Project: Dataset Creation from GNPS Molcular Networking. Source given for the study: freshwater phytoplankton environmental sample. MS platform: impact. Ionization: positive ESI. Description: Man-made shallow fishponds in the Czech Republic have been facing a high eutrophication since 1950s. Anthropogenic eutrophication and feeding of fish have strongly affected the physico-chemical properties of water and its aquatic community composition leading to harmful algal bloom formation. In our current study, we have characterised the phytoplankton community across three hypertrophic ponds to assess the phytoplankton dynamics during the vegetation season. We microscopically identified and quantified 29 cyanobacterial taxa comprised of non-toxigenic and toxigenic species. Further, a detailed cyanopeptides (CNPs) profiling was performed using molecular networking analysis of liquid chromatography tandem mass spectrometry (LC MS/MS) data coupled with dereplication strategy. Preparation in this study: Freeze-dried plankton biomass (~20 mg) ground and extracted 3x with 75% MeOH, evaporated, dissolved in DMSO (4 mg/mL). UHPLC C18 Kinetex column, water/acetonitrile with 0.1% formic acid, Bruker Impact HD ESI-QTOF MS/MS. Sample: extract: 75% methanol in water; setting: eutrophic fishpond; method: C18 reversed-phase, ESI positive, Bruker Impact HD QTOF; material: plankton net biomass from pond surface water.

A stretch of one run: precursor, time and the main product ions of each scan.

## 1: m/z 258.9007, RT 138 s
1. 104.1070 <100%>
2. 105.1107 <5%>
3. 124.9997 <28%>
4. 171.0628 <11%>
5. 184.0733 <22%>

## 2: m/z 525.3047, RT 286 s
1. 141.1020 <6%>
2. 143.0829 <4%>
3. 169.0970 <18%>
4. 187.1081 <4%>
5. 188.0711 <6%>
6. 215.1395 <100%>
7. 216.1408 <11%>
8. 240.1346 <26%>
9. 286.1743 <5%>
10. 311.1740 <9%>
11. 383.2297 <12%>

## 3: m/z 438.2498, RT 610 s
1. 147.0439 <57%>
2. 148.0476 <5%>
3. 204.1021 <100%>
4. 205.1053 <11%>
5. 218.1177 <19%>
6. 221.1285 <4%>
7. 274.1916 <6%>
8. 275.1759 <12%>
9. 292.2023 <86%>
10. 293.2063 <14%>
11. 421.2131 <50%>
12. 422.2158 <12%>

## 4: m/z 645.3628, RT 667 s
1. 99.0921 <16%>
2. 141.1140 <3%>
3. 142.0983 <5%>
4. 182.0816 <4%>
5. 212.1761 <5%>
6. 314.1390 <9%>
7. 342.1347 <20%>
8. 455.2198 <4%>
9. 553.3040 <12%>
10. 554.3061 <4%>
11. 595.3257 <50%>
12. 596.3292 <17%>
13. 613.3364 <100%>
14. 614.3394 <34%>
15. 615.3440 <5%>
16. 645.3642 <14%>

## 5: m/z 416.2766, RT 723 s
1. 116.0705 <28%>
2. 142.1595 <100%>
3. 143.1624 <11%>
4. 257.1154 <4%>
5. 416.2744 <3%>

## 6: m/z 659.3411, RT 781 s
1. 141.1021 <8%>
2. 169.0965 <16%>
3. 229.1550 <100%>
4. 230.1580 <10%>
5. 235.1083 <10%>
6. 263.1027 <12%>
7. 300.1907 <3%>
8. 360.1555 <17%>
9. 361.1607 <3%>
10. 397.2442 <10%>
11. 431.1948 <4%>

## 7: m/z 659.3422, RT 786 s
1. 141.1026 <7%>
2. 169.0973 <18%>
3. 229.1550 <100%>
4. 230.1581 <11%>
5. 235.1083 <9%>
6. 263.1030 <12%>
7. 360.1559 <17%>
8. 361.1590 <4%>
9. 397.2445 <13%>
10. 398.2499 <3%>
11. 431.1910 <4%>

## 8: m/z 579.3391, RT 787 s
1. 142.1592 <100%>
2. 143.1621 <8%>
3. 239.1026 <5%>
4. 257.1128 <4%>
5. 279.1346 <66%>
6. 280.1373 <10%>
7. 420.1777 <6%>
8. 579.3386 <5%>

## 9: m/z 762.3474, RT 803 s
1. 116.0698 <5%>
2. 136.0763 <12%>
3. 162.1045 <28%>
4. 164.1021 <4%>
5. 187.1078 <5%>
6. 211.1084 <8%>
7. 233.1288 <55%>
8. 234.1303 <7%>
9. 239.1033 <22%>
10. 257.1136 <16%>
11. 261.1238 <79%>
12. 262.1264 <10%>
13. 345.1454 <28%>
14. 374.1855 <4%>
15. 402.1693 <7%>
16. 420.1806 <5%>
17. 442.1980 <100%>
18. 443.2019 <26%>
19. 553.2754 <5%>
20. 583.2386 <25%>
21. 584.2410 <7%>
22. 762.3541 <8%>

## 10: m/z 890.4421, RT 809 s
1. 128.1434 <6%>
2. 136.0752 <10%>
3. 233.1283 <44%>
4. 234.1314 <7%>
5. 236.1643 <13%>
6. 239.1030 <8%>
7. 257.1133 <9%>
8. 261.1235 <36%>
9. 266.1762 <7%>
10. 272.1862 <100%>
11. 273.1882 <15%>
12. 290.1968 <33%>
13. 337.2135 <32%>
14. 345.1456 <14%>
15. 365.2088 <19%>
16. 367.2231 <27%>
17. 368.2296 <6%>
18. 385.2348 <6%>
19. 395.2176 <15%>
20. 442.1998 <32%>
21. 443.2008 <9%>
22. 806.3976 <6%>

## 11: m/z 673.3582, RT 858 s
1. 141.1013 <5%>
2. 146.1184 <3%>
3. 169.0968 <15%>
4. 235.1086 <7%>
5. 243.1707 <100%>
6. 244.1739 <12%>
7. 263.1031 <11%>
8. 298.1747 <3%>
9. 317.0663 <4%>
10. 360.1562 <13%>
11. 361.1644 <3%>
12. 411.2588 <7%>

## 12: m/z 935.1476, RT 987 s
1. 91.0545 <7%>
2. 119.0488 <6%>
3. 136.0757 <100%>
4. 137.0790 <11%>
5. 193.0970 <5%>
6. 197.1291 <4%>
7. 221.0920 <4%>
8. 233.1294 <19%>
9. 261.1240 <12%>
10. 318.1471 <4%>
11. 338.2093 <10%>
12. 501.2693 <4%>
13. 880.5065 <5%>

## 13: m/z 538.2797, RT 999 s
1. 104.1072 <77%>
2. 105.1103 <4%>
3. 184.0736 <100%>
4. 185.0766 <6%>
5. 249.1481 <3%>
6. 258.1102 <3%>
7. 506.2517 <6%>
8. 520.2689 <5%>
9. 538.2789 <37%>

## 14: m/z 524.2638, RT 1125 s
1. 137.0600 <15%>
2. 231.1744 <6%>
3. 249.1854 <13%>
4. 277.1805 <100%>
5. 278.1839 <17%>
6. 320.2220 <4%>
7. 351.2178 <42%>
8. 352.2203 <8%>
9. 383.2435 <22%>
10. 384.2468 <5%>

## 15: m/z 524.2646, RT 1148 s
1. 137.0600 <8%>
2. 216.0636 <3%>
3. 231.1748 <4%>
4. 249.1857 <9%>
5. 277.1808 <100%>
6. 278.1841 <17%>
7. 320.2228 <6%>
8. 351.2180 <60%>
9. 352.2210 <12%>
10. 383.2435 <4%>
11. 431.1849 <16%>
12. 432.1878 <3%>
13. 474.2260 <3%>
14. 492.2372 <4%>

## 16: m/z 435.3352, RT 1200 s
1. 112.0878 <5%>
2. 116.0703 <7%>
3. 158.0925 <19%>
4. 175.1191 <14%>
5. 184.0729 <8%>
6. 376.2860 <7%>
7. 418.3105 <9%>
8. 435.3336 <100%>

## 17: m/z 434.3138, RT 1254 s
1. 104.1070 <6%>
2. 137.0461 <100%>
3. 138.0488 <7%>
4. 415.2707 <33%>
5. 416.2750 <9%>
6. 434.3122 <10%>

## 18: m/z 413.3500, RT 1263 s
1. 102.1288 <9%>
2. 116.0704 <4%>
3. 136.0764 <4%>
4. 158.0920 <10%>
5. 175.1202 <9%>
6. 178.1225 <36%>
7. 179.1265 <4%>
8. 184.0740 <8%>
9. 291.2335 <13%>
10. 316.2268 <10%>
11. 319.2277 <8%>
12. 334.2385 <100%>
13. 335.2426 <20%>
14. 336.2462 <4%>
15. 351.2565 <5%>
16. 354.3002 <6%>
17. 362.2360 <5%>
18. 380.2436 <14%>
19. 381.2462 <4%>
20. 396.3207 <7%>
21. 413.3500 <65%>

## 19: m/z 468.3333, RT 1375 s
1. 104.1076 <10%>
2. 177.0910 <4%>
3. 184.0736 <100%>
4. 185.0769 <7%>
5. 205.0878 <4%>
6. 236.1506 <14%>
7. 249.1122 <6%>
8. 296.2582 <3%>
9. 450.3227 <3%>
10. 453.1916 <14%>
11. 468.3347 <17%>

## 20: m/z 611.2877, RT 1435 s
1. 184.0727 <4%>
2. 337.2758 <3%>
3. 537.2512 <2%>
4. 538.2587 <10%>
5. 539.2676 <3%>
6. 565.2812 <3%>
7. 567.2985 <13%>
8. 568.2996 <5%>
9. 611.2881 <100%>

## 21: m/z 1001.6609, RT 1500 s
1. 104.1072 <52%>
2. 124.9998 <3%>
3. 184.0737 <100%>
4. 185.0768 <5%>
5. 339.2904 <3%>
6. 504.3456 <4%>
7. 522.3566 <11%>

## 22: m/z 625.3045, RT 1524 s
1. 104.1081 <2%>
2. 115.0870 <2%>
3. 133.0856 <2%>
4. 184.0733 <29%>
5. 185.0767 <2%>
6. 524.3721 <2%>
7. 547.2360 <2%>
8. 551.2668 <2%>
9. 552.2745 <13%>
10. 553.2764 <4%>
11. 565.2834 <12%>
12. 566.2888 <4%>
13. 568.2338 <2%>
14. 607.2575 <2%>
15. 625.3026 <100%>

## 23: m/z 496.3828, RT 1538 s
1. 104.1072 <100%>
2. 105.1105 <5%>
3. 125.0003 <5%>
4. 133.0860 <4%>
5. 184.0737 <50%>
6. 341.3046 <6%>
7. 496.3776 <25%>

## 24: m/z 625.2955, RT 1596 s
1. 353.2680 <4%>
2. 535.2720 <3%>
3. 545.2571 <62%>
4. 546.2606 <46%>
5. 547.2654 <11%>
6. 564.2734 <4%>
7. 573.2535 <19%>
8. 574.2534 <11%>
9. 575.2633 <3%>
10. 591.2661 <8%>
11. 592.2669 <6%>
12. 605.2790 <69%>
13. 606.2819 <57%>
14. 607.2858 <13%>
15. 623.2884 <100%>
16. 625.2918 <23%>

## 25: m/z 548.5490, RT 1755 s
1. 224.2386 <12%>
2. 236.2377 <100%>
3. 237.2413 <19%>
4. 254.2480 <18%>
5. 255.2517 <3%>

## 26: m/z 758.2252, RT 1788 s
1. 147.0656 <9%>
2. 149.0456 <10%>
3. 167.0562 <6%>
4. 184.0735 <100%>
5. 185.0779 <4%>
6. 207.0340 <4%>
7. 221.0841 <9%>
8. 225.0439 <7%>
9. 239.0958 <10%>
10. 281.0521 <20%>
11. 282.0507 <6%>
12. 299.0621 <22%>
13. 300.0621 <4%>
14. 341.0196 <10%>
15. 355.0714 <11%>
16. 356.0732 <4%>
17. 359.0296 <10%>
18. 415.0372 <11%>
19. 416.0410 <4%>
20. 429.0949 <7%>
21. 503.1125 <4%>

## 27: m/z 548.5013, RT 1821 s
1. 107.0492 <67%>
2. 108.0527 <4%>
3. 149.0598 <100%>
4. 150.0631 <9%>
5. 163.1115 <13%>
6. 167.0702 <35%>
7. 168.0737 <3%>
8. 205.1222 <4%>
9. 219.1748 <4%>
10. 419.3539 <3%>
